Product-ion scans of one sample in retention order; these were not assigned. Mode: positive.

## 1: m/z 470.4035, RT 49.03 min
{"mz_array": [414.061, 208.134, 470.405, 239.048, 443.177, 425.326, 177.806, 388.071, 361.279, 277.991, 300.917, 312.708, 312.690],
 "intensity_array": [1.00, 0.65, 0.42, 0.36, 0.31, 0.25, 0.24, 0.22, 0.20, 0.20, 0.19, 0.19, 0.17]}

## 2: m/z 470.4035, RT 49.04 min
{"mz_array": [414.243, 452.771, 413.158, 397.440, 389.372, 407.431, 415.258, 399.196, 369.387, 435.480, 380.402, 386.356, 391.373, 424.461, 251.312, 442.456, 438.457, 301.268],
 "intensity_array": [1.00, 0.58, 0.26, 0.17, 0.14, 0.14, 0.12, 0.10, 0.10, 0.10, 0.08, 0.08, 0.07, 0.07, 0.07, 0.06, 0.06, 0.06]}

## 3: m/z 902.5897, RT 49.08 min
{"mz_array": [621.646, 885.802, 842.900, 885.033, 603.711, 847.285, 817.592, 867.638, 717.484, 801.805, 471.238, 829.740, 833.971, 782.711, 704.207, 870.772, 839.709, 534.064],
 "intensity_array": [1.00, 0.94, 0.87, 0.59, 0.55, 0.46, 0.35, 0.34, 0.32, 0.28, 0.28, 0.25, 0.25, 0.23, 0.22, 0.22, 0.21, 0.21]}

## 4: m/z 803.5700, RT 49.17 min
{"mz_array": [219.129, 220.147, 786.535, 221.163, 785.646, 730.514, 204.202, 203.186, 729.500, 560.558, 561.397, 784.329, 674.493, 562.351],
 "intensity_array": [1.00, 0.84, 0.44, 0.22, 0.19, 0.10, 0.05, 0.05, 0.05, 0.04, 0.04, 0.03, 0.03, 0.02]}

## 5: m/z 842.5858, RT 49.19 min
{"mz_array": [824.758, 624.451, 833.670, 782.624, 701.688, 784.625, 587.550, 806.931, 826.896, 807.806, 810.597, 811.833, 789.516, 501.385, 283.213, 702.511, 527.001, 706.872],
 "intensity_array": [1.00, 0.44, 0.30, 0.29, 0.27, 0.26, 0.23, 0.22, 0.19, 0.19, 0.18, 0.18, 0.16, 0.16, 0.16, 0.15, 0.15, 0.15]}

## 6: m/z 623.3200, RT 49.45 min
{"mz_array": [623.322, 434.161, 433.157, 435.163, 147.118, 244.999, 378.098, 377.094, 148.121, 295.113, 321.032, 296.115, 189.165, 379.100, 190.168, 246.003, 239.049, 280.119],
 "intensity_array": [1.00, 0.32, 0.18, 0.15, 0.06, 0.05, 0.04, 0.04, 0.03, 0.02, 0.02, 0.02, 0.02, 0.02, 0.01, 0.01, 0.01, 0.01]}

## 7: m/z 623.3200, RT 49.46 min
{"mz_array": [434.207, 433.194, 567.330, 417.202, 566.348, 435.199, 510.268, 511.225, 377.100, 378.142, 454.192, 361.206, 352.277, 279.123, 509.235, 272.232, 336.215, 280.116],
 "intensity_array": [1.00, 0.72, 0.66, 0.49, 0.37, 0.33, 0.26, 0.24, 0.13, 0.13, 0.10, 0.09, 0.07, 0.07, 0.07, 0.07, 0.06, 0.06]}

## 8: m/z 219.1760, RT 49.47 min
{"mz_array": [141.007, 203.203, 163.132, 200.891, 113.108, 159.170, 77.103, 136.137],
 "intensity_array": [1.00, 0.47, 0.43, 0.28, 0.09, 0.09, 0.07, 0.07]}

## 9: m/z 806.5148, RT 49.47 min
{"mz_array": [806.514, 370.177, 588.346, 184.075, 152.008, 219.176, 241.159],
 "intensity_array": [1.00, 0.20, 0.15, 0.08, 0.05, 0.04, 0.04]}

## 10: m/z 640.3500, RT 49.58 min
{"mz_array": [584.256, 433.156, 434.158, 583.254, 388.199, 528.192, 331.132, 387.198, 332.142, 563.005, 417.360, 243.745, 103.847, 300.230, 385.176, 323.208, 172.963, 119.126],
 "intensity_array": [1.00, 0.27, 0.21, 0.18, 0.16, 0.10, 0.08, 0.08, 0.08, 0.07, 0.06, 0.06, 0.06, 0.05, 0.05, 0.05, 0.05, 0.05]}

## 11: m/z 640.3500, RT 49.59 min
{"mz_array": [623.378, 584.251, 583.398, 622.360, 433.252, 434.177, 585.276, 577.608, 388.156, 595.455, 331.167, 353.285, 387.301],
 "intensity_array": [1.00, 0.41, 0.13, 0.09, 0.08, 0.07, 0.05, 0.04, 0.03, 0.03, 0.03, 0.02, 0.02]}

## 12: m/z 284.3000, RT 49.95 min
{"mz_array": [267.290, 266.256, 247.313, 88.124, 186.170, 102.090, 170.140, 250.042, 152.146, 126.155, 213.184, 223.097, 185.170, 165.166],
 "intensity_array": [1.00, 0.18, 0.08, 0.07, 0.06, 0.05, 0.04, 0.04, 0.04, 0.03, 0.02, 0.02, 0.02, 0.02]}

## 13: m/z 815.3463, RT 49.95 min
{"mz_array": [195.038, 116.969, 184.075, 219.176, 233.155, 339.328, 163.113, 185.078, 340.331, 134.979],
 "intensity_array": [1.00, 0.60, 0.43, 0.29, 0.26, 0.08, 0.05, 0.04, 0.03, 0.03]}

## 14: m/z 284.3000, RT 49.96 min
{"mz_array": [267.319, 249.221, 266.301, 256.275, 158.181, 102.055, 88.099, 172.192, 248.305, 199.228, 128.116, 209.209, 177.169, 200.197, 214.173, 97.122, 242.174, 116.027],
 "intensity_array": [1.00, 0.48, 0.20, 0.08, 0.07, 0.07, 0.06, 0.05, 0.05, 0.03, 0.03, 0.03, 0.03, 0.03, 0.03, 0.03, 0.03, 0.02]}

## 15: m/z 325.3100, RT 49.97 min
{"mz_array": [271.253, 253.259, 251.245, 233.249, 271.931, 307.296, 269.229],
 "intensity_array": [1.00, 0.24, 0.08, 0.06, 0.05, 0.02, 0.02]}

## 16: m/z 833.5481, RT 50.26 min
{"mz_array": [592.273, 648.275, 704.331, 649.043, 219.126, 703.124, 646.967, 486.212, 590.818],
 "intensity_array": [1.00, 0.86, 0.33, 0.04, 0.03, 0.03, 0.02, 0.02, 0.02]}

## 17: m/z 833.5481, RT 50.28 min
{"mz_array": [592.286, 648.259, 704.306, 591.338, 593.008, 646.791, 703.234, 219.140, 486.289, 649.277],
 "intensity_array": [1.00, 0.96, 0.36, 0.05, 0.04, 0.03, 0.03, 0.03, 0.03, 0.02]}

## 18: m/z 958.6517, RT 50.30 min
{"mz_array": [621.425, 941.815, 524.668, 902.713, 940.586, 658.952, 660.589, 797.378, 246.233, 609.361, 453.781, 490.838, 684.512, 791.501, 687.794, 860.697, 915.583, 666.748],
 "intensity_array": [1.00, 0.29, 0.20, 0.19, 0.16, 0.15, 0.13, 0.13, 0.13, 0.13, 0.12, 0.11, 0.11, 0.10, 0.10, 0.10, 0.09, 0.09]}

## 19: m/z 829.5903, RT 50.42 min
{"mz_array": [219.138, 812.532, 770.426, 811.508, 203.168, 773.568, 623.198, 802.252, 670.965, 700.488, 784.579, 369.210, 771.651, 744.089, 783.824, 672.323, 794.591, 184.077],
 "intensity_array": [1.00, 0.15, 0.13, 0.13, 0.12, 0.07, 0.06, 0.06, 0.05, 0.05, 0.05, 0.05, 0.05, 0.05, 0.05, 0.04, 0.04, 0.04]}

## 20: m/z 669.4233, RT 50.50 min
{"mz_array": [624.409, 652.468, 623.399, 295.278, 613.392, 651.436, 340.092],
 "intensity_array": [1.00, 0.18, 0.16, 0.09, 0.06, 0.06, 0.04]}

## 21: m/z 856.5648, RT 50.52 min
{"mz_array": [184.087, 839.757, 798.732, 821.851, 838.530, 797.646, 651.480, 500.831, 185.151, 795.747, 826.010, 771.584, 561.125, 638.475, 775.647, 812.530, 652.084, 774.119],
 "intensity_array": [1.00, 0.84, 0.80, 0.66, 0.62, 0.48, 0.44, 0.38, 0.36, 0.34, 0.31, 0.31, 0.30, 0.30, 0.28, 0.28, 0.28, 0.27]}

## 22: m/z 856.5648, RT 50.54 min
{"mz_array": [184.106, 797.636, 800.409, 638.519, 801.480, 812.469, 564.599, 673.610, 839.557, 744.601, 836.949, 460.468, 813.420, 798.850, 506.019, 520.526, 283.083, 503.312],
 "intensity_array": [1.00, 0.96, 0.84, 0.81, 0.80, 0.67, 0.52, 0.51, 0.47, 0.44, 0.41, 0.38, 0.36, 0.31, 0.30, 0.29, 0.29, 0.28]}

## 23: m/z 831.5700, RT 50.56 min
{"mz_array": [231.106, 219.120, 775.522, 796.494, 572.172, 740.583, 516.320, 813.487, 175.074, 628.408, 203.051, 739.963, 702.509, 231.918, 393.363, 184.104, 772.560, 795.291],
 "intensity_array": [1.00, 0.49, 0.33, 0.19, 0.09, 0.08, 0.07, 0.05, 0.04, 0.04, 0.03, 0.03, 0.03, 0.03, 0.02, 0.02, 0.02, 0.02]}

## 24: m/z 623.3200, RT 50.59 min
{"mz_array": [623.322, 434.161, 433.157, 435.163, 147.118, 244.999, 377.094, 378.097, 148.121, 239.048, 296.115, 189.165, 321.030, 295.111, 322.034, 190.169, 379.101, 510.195],
 "intensity_array": [1.00, 0.34, 0.18, 0.15, 0.06, 0.06, 0.04, 0.04, 0.03, 0.02, 0.02, 0.02, 0.02, 0.02, 0.01, 0.01, 0.01, 0.01]}

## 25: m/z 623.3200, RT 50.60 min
{"mz_array": [434.197, 433.182, 567.301, 417.179, 566.351, 435.183, 510.261, 511.248, 378.137, 377.147, 454.170, 509.260, 352.244, 272.205, 321.149, 336.209, 279.114, 280.116],
 "intensity_array": [1.00, 0.64, 0.51, 0.32, 0.31, 0.29, 0.22, 0.18, 0.10, 0.10, 0.06, 0.06, 0.06, 0.06, 0.06, 0.06, 0.06, 0.05]}

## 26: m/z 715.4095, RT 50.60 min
{"mz_array": [715.411, 603.285, 659.347, 547.221],
 "intensity_array": [1.00, 0.59, 0.23, 0.09]}

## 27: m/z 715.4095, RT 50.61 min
{"mz_array": [659.358, 603.323, 660.365],
 "intensity_array": [1.00, 0.12, 0.03]}

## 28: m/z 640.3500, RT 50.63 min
{"mz_array": [623.280, 584.354, 583.336, 433.117, 434.164, 621.451, 387.205, 624.091, 585.465, 582.380, 577.384, 388.304],
 "intensity_array": [1.00, 0.32, 0.14, 0.11, 0.09, 0.03, 0.03, 0.03, 0.03, 0.02, 0.02, 0.02]}

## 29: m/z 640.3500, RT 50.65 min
{"mz_array": [623.388, 584.323, 622.401, 434.233, 433.157, 583.393, 388.273, 624.309, 480.547],
 "intensity_array": [1.00, 0.46, 0.14, 0.13, 0.11, 0.09, 0.06, 0.03, 0.02]}

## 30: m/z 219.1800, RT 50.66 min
{"mz_array": [140.921, 203.194, 201.100, 163.060, 149.037, 145.134, 204.041, 123.119, 175.187, 216.007, 135.100, 137.168, 159.082],
 "intensity_array": [1.00, 0.77, 0.38, 0.28, 0.27, 0.22, 0.18, 0.13, 0.13, 0.13, 0.11, 0.08, 0.05]}

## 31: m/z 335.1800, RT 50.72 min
{"mz_array": [279.100, 243.177, 271.177, 223.021, 277.129, 213.160, 281.174, 317.317, 215.164, 205.026, 305.213, 193.113, 231.248, 249.059, 279.894],
 "intensity_array": [1.00, 0.56, 0.48, 0.25, 0.11, 0.09, 0.09, 0.09, 0.08, 0.06, 0.04, 0.03, 0.03, 0.02, 0.02]}

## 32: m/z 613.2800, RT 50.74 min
{"mz_array": [501.250, 500.247, 445.187, 444.183, 499.243, 557.313, 443.180, 388.119, 95.086, 340.008, 389.121, 109.102, 311.297],
 "intensity_array": [1.00, 0.49, 0.31, 0.26, 0.08, 0.07, 0.06, 0.05, 0.04, 0.04, 0.03, 0.03, 0.02]}

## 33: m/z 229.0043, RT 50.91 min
{"mz_array": [147.013, 164.995, 210.961, 83.103, 149.060, 67.096, 198.998, 117.037],
 "intensity_array": [1.00, 0.43, 0.19, 0.05, 0.03, 0.02, 0.02, 0.02]}

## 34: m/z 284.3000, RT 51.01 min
{"mz_array": [267.262, 228.964, 249.218, 266.256, 158.126, 116.118, 250.018, 256.255, 137.145, 239.276, 186.217, 164.119, 147.105, 229.737, 192.200, 138.845, 113.111, 172.191],
 "intensity_array": [1.00, 0.99, 0.47, 0.14, 0.08, 0.05, 0.04, 0.04, 0.03, 0.03, 0.03, 0.03, 0.03, 0.03, 0.02, 0.02, 0.02, 0.02]}

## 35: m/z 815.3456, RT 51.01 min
{"mz_array": [195.038, 184.075, 116.969, 219.176, 233.155, 185.079, 125.001, 215.145],
 "intensity_array": [1.00, 0.84, 0.58, 0.38, 0.28, 0.07, 0.04, 0.02]}

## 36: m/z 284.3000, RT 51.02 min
{"mz_array": [267.311, 229.017, 266.296, 199.135, 150.129, 158.196, 170.210, 227.183, 179.088, 256.281, 178.190, 154.105, 111.119, 116.079, 85.117, 213.076, 112.077, 88.082],
 "intensity_array": [1.00, 0.71, 0.17, 0.06, 0.06, 0.04, 0.03, 0.03, 0.03, 0.03, 0.03, 0.03, 0.02, 0.02, 0.02, 0.02, 0.02, 0.02]}

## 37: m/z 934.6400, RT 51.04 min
{"mz_array": [917.662, 916.779, 595.307, 905.562, 623.360, 808.121, 736.634, 663.705, 661.848, 647.684, 549.594, 617.955, 889.941, 635.714, 378.398, 219.142, 655.430, 653.262],
 "intensity_array": [1.00, 0.26, 0.23, 0.20, 0.19, 0.19, 0.19, 0.16, 0.13, 0.11, 0.10, 0.09, 0.09, 0.09, 0.09, 0.08, 0.08, 0.07]}

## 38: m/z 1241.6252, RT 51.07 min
{"mz_array": [621.395, 983.796, 1185.088, 425.883, 854.484, 1214.515, 1168.907, 280.151, 982.574, 427.311, 943.482, 1203.567, 998.832, 1228.900, 862.401, 509.207, 909.967, 904.843],
 "intensity_array": [1.00, 0.18, 0.16, 0.12, 0.09, 0.09, 0.09, 0.08, 0.08, 0.07, 0.06, 0.06, 0.05, 0.05, 0.05, 0.04, 0.04, 0.04]}

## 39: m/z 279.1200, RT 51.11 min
{"mz_array": [223.020, 215.155, 205.002, 187.119, 193.037, 261.171, 224.996, 159.042, 221.169, 149.036, 213.144, 197.185, 262.181, 157.119],
 "intensity_array": [1.00, 0.65, 0.21, 0.15, 0.10, 0.09, 0.05, 0.05, 0.05, 0.03, 0.03, 0.02, 0.02, 0.02]}

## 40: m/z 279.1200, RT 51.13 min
{"mz_array": [223.052, 215.130, 205.024, 187.039, 261.152, 192.999, 221.051, 159.189, 225.121, 197.170, 213.143, 149.059, 262.288, 249.255],
 "intensity_array": [1.00, 0.61, 0.20, 0.13, 0.11, 0.08, 0.06, 0.06, 0.06, 0.04, 0.04, 0.03, 0.02, 0.02]}

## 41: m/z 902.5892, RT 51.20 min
{"mz_array": [816.696, 760.497, 621.580, 884.449, 843.848, 603.724, 885.493, 719.606, 475.503, 867.798, 853.833, 634.691, 241.131, 642.437, 857.573, 839.910, 542.328, 664.238],
 "intensity_array": [1.00, 0.88, 0.67, 0.63, 0.43, 0.39, 0.37, 0.32, 0.26, 0.18, 0.18, 0.17, 0.17, 0.15, 0.15, 0.13, 0.13, 0.12]}

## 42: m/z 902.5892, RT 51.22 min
{"mz_array": [816.692, 603.543, 621.448, 884.603, 760.630, 842.600, 893.313, 598.488, 709.051, 866.555, 846.643, 867.852, 838.434, 709.751, 653.949, 660.366, 229.137, 859.818],
 "intensity_array": [1.00, 0.97, 0.80, 0.72, 0.51, 0.31, 0.24, 0.24, 0.24, 0.22, 0.21, 0.19, 0.17, 0.17, 0.17, 0.16, 0.16, 0.15]}

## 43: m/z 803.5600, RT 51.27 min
{"mz_array": [219.143, 220.132, 786.420, 221.118, 730.528, 785.115, 203.190, 204.137, 729.334, 618.472, 674.489, 562.400, 561.587, 784.224, 617.343, 560.623, 744.531],
 "intensity_array": [1.00, 0.85, 0.54, 0.23, 0.13, 0.07, 0.07, 0.05, 0.05, 0.04, 0.03, 0.03, 0.03, 0.03, 0.02, 0.02, 0.02]}

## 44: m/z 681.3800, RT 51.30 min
{"mz_array": [622.320, 621.398, 663.362, 625.422, 646.425, 628.341, 513.705, 645.661, 672.995, 652.413, 627.033, 661.392, 623.453, 397.243, 616.336, 608.399, 194.962, 369.305],
 "intensity_array": [1.00, 0.16, 0.10, 0.09, 0.07, 0.06, 0.05, 0.04, 0.04, 0.04, 0.03, 0.03, 0.03, 0.03, 0.03, 0.02, 0.02, 0.02]}

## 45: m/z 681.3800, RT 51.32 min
{"mz_array": [622.386, 621.456, 663.771, 625.090, 628.112, 672.501, 575.436, 645.537, 663.071, 646.460, 616.355, 418.247, 623.454, 475.168, 367.278, 457.508],
 "intensity_array": [1.00, 0.12, 0.07, 0.06, 0.05, 0.04, 0.04, 0.04, 0.04, 0.04, 0.03, 0.03, 0.03, 0.03, 0.03, 0.02]}

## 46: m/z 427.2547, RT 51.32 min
{"mz_array": [427.255, 229.003, 265.076, 281.071, 279.092, 210.993, 197.013, 213.008, 297.067, 263.061, 295.087, 347.155, 194.998, 279.056, 214.988, 247.066, 363.150, 198.992],
 "intensity_array": [1.00, 0.15, 0.14, 0.11, 0.10, 0.07, 0.06, 0.06, 0.06, 0.06, 0.06, 0.05, 0.05, 0.04, 0.03, 0.02, 0.02, 0.02]}

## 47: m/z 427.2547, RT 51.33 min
{"mz_array": [329.133, 261.083, 247.075, 178.984, 263.028, 195.023, 164.973, 345.131, 347.152, 279.145, 277.117, 343.169, 329.797, 411.305, 327.976],
 "intensity_array": [1.00, 1.00, 0.97, 0.65, 0.10, 0.08, 0.06, 0.06, 0.06, 0.05, 0.05, 0.04, 0.04, 0.04, 0.03]}

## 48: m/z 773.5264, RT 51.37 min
{"mz_array": [184.075, 219.176, 185.078, 773.525, 325.324, 191.145, 509.180, 453.108, 599.688, 308.889, 146.985, 186.906, 554.356, 546.417, 146.960],
 "intensity_array": [1.00, 0.16, 0.13, 0.09, 0.07, 0.06, 0.04, 0.03, 0.03, 0.03, 0.03, 0.02, 0.02, 0.02, 0.02]}

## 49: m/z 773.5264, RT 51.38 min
{"mz_array": [219.116, 756.492, 700.446, 755.657, 191.150, 183.997, 203.080, 632.597, 754.480, 532.218, 588.322, 325.292, 644.343],
 "intensity_array": [1.00, 0.53, 0.18, 0.18, 0.11, 0.07, 0.05, 0.04, 0.04, 0.03, 0.03, 0.03, 0.03]}

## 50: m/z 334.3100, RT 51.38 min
{"mz_array": [334.311, 181.196, 329.116, 148.054, 296.176, 168.205, 217.942, 106.926],
 "intensity_array": [1.00, 0.01, 0.01, 0.01, 0.01, 0.01, 0.01, 0.01]}

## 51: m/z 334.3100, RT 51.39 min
{"mz_array": [279.183, 223.115, 255.199, 292.108, 198.188, 151.193, 279.836, 262.772, 289.194, 165.177, 83.098, 281.121, 138.174, 239.012, 249.192, 229.173, 250.263, 152.169],
 "intensity_array": [1.00, 0.24, 0.12, 0.10, 0.08, 0.07, 0.07, 0.07, 0.06, 0.06, 0.06, 0.04, 0.04, 0.04, 0.04, 0.04, 0.04, 0.04]}

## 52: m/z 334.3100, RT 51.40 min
{"mz_array": [279.187, 223.139, 316.263, 277.207, 289.069, 278.167, 193.104, 283.217, 291.117, 180.036, 281.108, 222.264, 265.210, 315.041, 154.175, 140.155, 317.156, 264.312],
 "intensity_array": [1.00, 0.87, 0.51, 0.36, 0.19, 0.18, 0.15, 0.15, 0.14, 0.12, 0.12, 0.11, 0.11, 0.09, 0.08, 0.08, 0.08, 0.08]}

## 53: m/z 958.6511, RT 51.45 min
{"mz_array": [621.319, 958.659, 941.696, 923.738, 734.383, 540.954, 383.174, 901.480, 502.378, 914.781, 868.346, 919.803, 940.634, 639.578, 842.714, 645.665, 760.516, 922.382],
 "intensity_array": [1.00, 0.54, 0.18, 0.16, 0.13, 0.13, 0.11, 0.10, 0.08, 0.08, 0.08, 0.06, 0.06, 0.06, 0.05, 0.05, 0.05, 0.05]}

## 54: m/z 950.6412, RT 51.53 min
{"mz_array": [803.531, 639.427, 915.391, 638.425, 924.042, 897.471, 821.546, 637.433, 932.426, 744.250, 655.453, 650.426, 841.494, 747.435, 785.557, 879.478, 788.532, 891.074],
 "intensity_array": [1.00, 0.88, 0.73, 0.59, 0.54, 0.48, 0.41, 0.41, 0.40, 0.30, 0.30, 0.30, 0.30, 0.29, 0.28, 0.26, 0.26, 0.25]}

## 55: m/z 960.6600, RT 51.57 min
{"mz_array": [621.430, 943.399, 622.310, 623.390, 819.722, 904.337, 322.207, 770.636, 431.684, 571.364, 529.276, 645.563, 946.159, 640.131, 763.348, 837.712, 884.301, 690.279],
 "intensity_array": [1.00, 0.68, 0.47, 0.22, 0.19, 0.19, 0.19, 0.17, 0.16, 0.14, 0.14, 0.13, 0.13, 0.12, 0.11, 0.09, 0.09, 0.09]}

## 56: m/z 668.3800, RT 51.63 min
{"mz_array": [623.322, 511.195, 510.193, 622.319, 567.258, 280.120, 455.132, 279.116, 454.129, 434.161, 435.163, 336.183, 337.185, 223.053, 272.211, 566.257, 224.057, 509.191],
 "intensity_array": [1.00, 0.29, 0.18, 0.11, 0.09, 0.06, 0.05, 0.05, 0.05, 0.05, 0.04, 0.04, 0.04, 0.04, 0.03, 0.03, 0.03, 0.03]}

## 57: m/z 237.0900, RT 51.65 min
{"mz_array": [116.969, 195.038, 134.980, 152.990],
 "intensity_array": [1.00, 0.98, 0.15, 0.04]}

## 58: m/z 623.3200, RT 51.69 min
{"mz_array": [623.314, 434.163, 433.173, 567.268, 435.176, 566.263, 510.225, 511.206, 417.184, 378.107, 454.224, 377.080, 352.199, 336.191, 509.239, 279.169, 296.062, 321.070],
 "intensity_array": [1.00, 0.51, 0.31, 0.21, 0.16, 0.14, 0.11, 0.08, 0.08, 0.05, 0.05, 0.05, 0.04, 0.03, 0.03, 0.03, 0.03, 0.03]}

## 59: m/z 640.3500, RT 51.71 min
{"mz_array": [623.394, 584.311, 622.759, 434.237, 433.172, 583.266, 401.315, 387.195, 624.378, 388.239],
 "intensity_array": [1.00, 0.20, 0.17, 0.12, 0.11, 0.07, 0.05, 0.03, 0.03, 0.02]}

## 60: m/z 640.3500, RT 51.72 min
{"mz_array": [623.337, 584.338, 434.260, 433.194, 583.458, 401.392, 624.065, 387.227, 388.208, 621.678],
 "intensity_array": [1.00, 0.16, 0.12, 0.08, 0.05, 0.04, 0.03, 0.03, 0.02, 0.02]}

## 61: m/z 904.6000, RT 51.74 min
{"mz_array": [886.665, 887.573, 859.133, 771.605, 553.547, 647.538, 603.867, 745.632, 310.104, 397.367, 313.221, 550.163, 802.854, 577.690, 605.493, 623.673, 283.251, 644.672],
 "intensity_array": [1.00, 0.62, 0.44, 0.40, 0.39, 0.37, 0.36, 0.35, 0.28, 0.28, 0.28, 0.28, 0.27, 0.22, 0.21, 0.20, 0.19, 0.18]}

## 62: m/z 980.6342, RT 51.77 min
{"mz_array": [643.445, 627.540, 964.065, 716.591, 341.135, 221.165, 924.581, 359.189, 617.441, 962.956, 528.375, 679.853, 606.447, 418.424, 661.362, 599.439, 946.143, 681.594],
 "intensity_array": [1.00, 0.43, 0.30, 0.19, 0.19, 0.16, 0.14, 0.13, 0.12, 0.12, 0.11, 0.11, 0.11, 0.11, 0.10, 0.10, 0.09, 0.09]}

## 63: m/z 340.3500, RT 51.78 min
{"mz_array": [322.358, 304.347, 323.343, 305.359, 269.273, 283.281, 255.284, 241.259, 213.217, 199.193, 185.165, 149.143, 150.130, 184.197],
 "intensity_array": [1.00, 0.54, 0.26, 0.15, 0.04, 0.04, 0.04, 0.03, 0.03, 0.03, 0.02, 0.02, 0.02, 0.02]}

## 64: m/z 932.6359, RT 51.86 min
{"mz_array": [621.398, 547.688, 727.548, 641.121, 676.099, 647.699, 335.210, 583.189, 541.275, 635.524, 886.749, 622.839, 661.694, 747.597, 659.724, 731.420, 300.236, 565.108],
 "intensity_array": [1.00, 0.17, 0.15, 0.12, 0.11, 0.11, 0.11, 0.09, 0.09, 0.09, 0.08, 0.08, 0.08, 0.07, 0.06, 0.05, 0.04, 0.04]}

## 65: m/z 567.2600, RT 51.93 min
{"mz_array": [567.258, 511.194, 379.099, 378.096, 377.095, 510.189, 455.132, 223.053, 280.121, 454.134, 272.211, 224.059, 281.122, 279.119, 167.192, 239.045, 156.936, 271.210],
 "intensity_array": [1.00, 0.17, 0.10, 0.10, 0.05, 0.04, 0.04, 0.03, 0.03, 0.03, 0.02, 0.02, 0.02, 0.02, 0.02, 0.01, 0.01, 0.01]}

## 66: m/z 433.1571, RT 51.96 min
{"mz_array": [377.142, 321.066, 279.142, 245.035, 223.068, 215.160],
 "intensity_array": [1.00, 0.25, 0.19, 0.11, 0.07, 0.06]}

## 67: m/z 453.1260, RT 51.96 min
{"mz_array": [223.054, 453.127, 397.064, 241.065, 279.117, 297.128, 159.082, 175.017, 224.057, 398.068, 143.087, 205.043, 239.049],
 "intensity_array": [1.00, 0.75, 0.50, 0.32, 0.13, 0.07, 0.06, 0.05, 0.04, 0.03, 0.03, 0.02, 0.02]}

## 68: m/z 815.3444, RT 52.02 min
{"mz_array": [195.037, 116.969, 184.075, 185.078],
 "intensity_array": [1.00, 0.34, 0.30, 0.03]}

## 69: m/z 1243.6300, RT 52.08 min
{"mz_array": [622.353, 621.394, 623.398, 454.109, 272.337, 567.097, 455.091, 377.198, 509.411, 282.157],
 "intensity_array": [1.00, 0.77, 0.70, 0.06, 0.06, 0.05, 0.04, 0.03, 0.03, 0.02]}

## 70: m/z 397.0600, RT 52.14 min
{"mz_array": [397.064, 223.054, 241.065, 159.082, 175.017, 239.049, 143.087, 205.043, 211.054, 303.021, 147.022, 141.071, 195.059],
 "intensity_array": [1.00, 0.84, 0.42, 0.10, 0.06, 0.04, 0.03, 0.03, 0.02, 0.02, 0.02, 0.02, 0.02]}

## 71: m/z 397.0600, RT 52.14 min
{"mz_array": [223.027, 241.025, 325.266, 379.280, 159.067, 239.017, 205.038],
 "intensity_array": [1.00, 0.14, 0.08, 0.05, 0.04, 0.03, 0.03]}

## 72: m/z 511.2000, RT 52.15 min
{"mz_array": [511.195, 455.132, 454.129, 223.054, 224.057, 280.120, 225.059, 279.117, 281.123, 453.125, 399.068, 298.131, 398.066, 241.065, 242.068, 299.133, 297.129, 243.068],
 "intensity_array": [1.00, 0.28, 0.19, 0.17, 0.15, 0.07, 0.07, 0.05, 0.05, 0.03, 0.03, 0.02, 0.02, 0.02, 0.02, 0.01, 0.01, 0.01]}

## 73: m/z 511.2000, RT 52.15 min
{"mz_array": [454.164, 455.094, 453.240, 223.037, 224.030, 280.096, 511.207, 398.088, 279.098, 397.089],
 "intensity_array": [1.00, 0.32, 0.20, 0.10, 0.08, 0.07, 0.06, 0.05, 0.05, 0.02]}

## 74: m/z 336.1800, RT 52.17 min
{"mz_array": [280.122, 244.191, 279.140, 272.213, 223.113, 224.048, 216.148, 278.185, 243.153, 283.255, 277.222, 214.229, 281.143, 282.246, 256.306, 306.260, 270.306, 254.265],
 "intensity_array": [1.00, 0.54, 0.42, 0.37, 0.18, 0.15, 0.09, 0.09, 0.07, 0.07, 0.06, 0.04, 0.04, 0.04, 0.03, 0.03, 0.03, 0.03]}

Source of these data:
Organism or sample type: Mus musculus
MS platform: LTQ Orbitrap Velos
Study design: Lipidomics of mouse dendritic cells infected with wild-type West Nile virus (NY strain), compared with mock-inoculated and untreated cells. Cells were sampled over a time course from 0 to 24 hours with two biological replicates per condition.
Preparation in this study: Lipid extraction from about 2x10^5 dendritic cells; LC-MS in positive ion mode on an LTQ Orbitrap Velos.
Treatment: mock inoculum
Method: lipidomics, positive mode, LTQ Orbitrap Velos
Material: dendritic cells
Time: 12 h
Dataset: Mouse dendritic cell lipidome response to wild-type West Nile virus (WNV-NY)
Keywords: omics, proteomics, West Nile virus
